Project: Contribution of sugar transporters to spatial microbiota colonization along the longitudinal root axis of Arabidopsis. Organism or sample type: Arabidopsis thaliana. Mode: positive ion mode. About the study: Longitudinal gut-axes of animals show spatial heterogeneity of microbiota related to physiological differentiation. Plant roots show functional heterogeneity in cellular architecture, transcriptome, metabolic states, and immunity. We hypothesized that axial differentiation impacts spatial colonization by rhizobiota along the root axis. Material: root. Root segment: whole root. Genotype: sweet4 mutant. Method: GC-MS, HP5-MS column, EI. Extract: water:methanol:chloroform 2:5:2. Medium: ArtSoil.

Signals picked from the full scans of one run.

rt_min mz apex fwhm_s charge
23.93 296.2 2.4e3 2 -
23.93 250.1 4.9e3 2 -
23.93 485.5 4.9e3 2 -
23.93 346.1 3.4e3 3 -
23.93 314.2 2.5e3 3 -
23.93 87.0 2.1e3 3 -
24.01 215.1 4.4e3 2 -
24.02 216.2 2.5e3 3 -
24.37 295.1 3.7e3 8 -
24.37 369.1 2.4e3 8 -
24.38 221.1 1.2e4 9 1
24.38 355.1 9.1e3 11 1
24.38 503.1 2.1e3 9 -
24.39 429.1 6.4e3 10 -
24.41 430.1 2.8e3 11 -
24.41 357.1 2.6e3 10 -
24.43 484.4 3.1e3 3 1
24.67 451.2 2.4e3 4 1
24.67 355.1 8.9e3 3 -
24.67 295.1 3.6e3 3 -
24.67 223.0 2.5e3 3 -
24.68 361.2 1.1e4 3 1
24.68 429.1 5.9e3 4 -
24.68 356.0 3.8e3 3 -
24.68 430.1 3.2e3 3 -
24.68 503.1 2.4e3 3 -
24.68 431.1 2.2e3 3 -
24.68 221.1 1.0e4 3 -
24.68 357.0 2.9e3 3 -
24.68 222.0 2.7e3 3 -
24.68 243.0 2.2e3 5 -
24.69 437.2 2.3e3 3 1
24.87 156.0 2.2e3 44 -
24.94 85.1 4.7e3 4 -
24.95 203.0 3.1e3 4 -
24.95 219.1 1.2e4 3 1
24.95 71.1 6.3e3 4 -
24.95 221.1 6.1e3 4 1
24.95 238.1 5.9e3 2 -
24.95 237.0 4.3e3 3 -
24.95 180.1 2.5e3 3 -
24.95 236.1 1.1e4 2 -
24.95 179.1 9.5e3 3 -
24.95 192.0 6.6e3 3 -
24.96 488.4 7.5e3 2 1
24.96 99.1 2.5e3 4 -
25.46 385.3 2.6e3 7 -
25.48 129.0 9.3e3 11 -
25.48 145.0 2.4e3 11 -
25.49 313.1 2.1e3 10 -
25.84 221.1 7.9e3 5 1
25.84 356.0 2.7e3 5 -
25.84 355.1 6.6e3 5 -
25.84 429.1 5.1e3 4 1
25.85 295.0 2.5e3 4 1
25.89 361.1 2.2e3 6 -
25.93 316.2 8.0e3 3 -
25.94 175.1 3.4e3 6 -
26.56 576.4 2.4e3 3 -
26.69 183.1 2.4e3 4 -
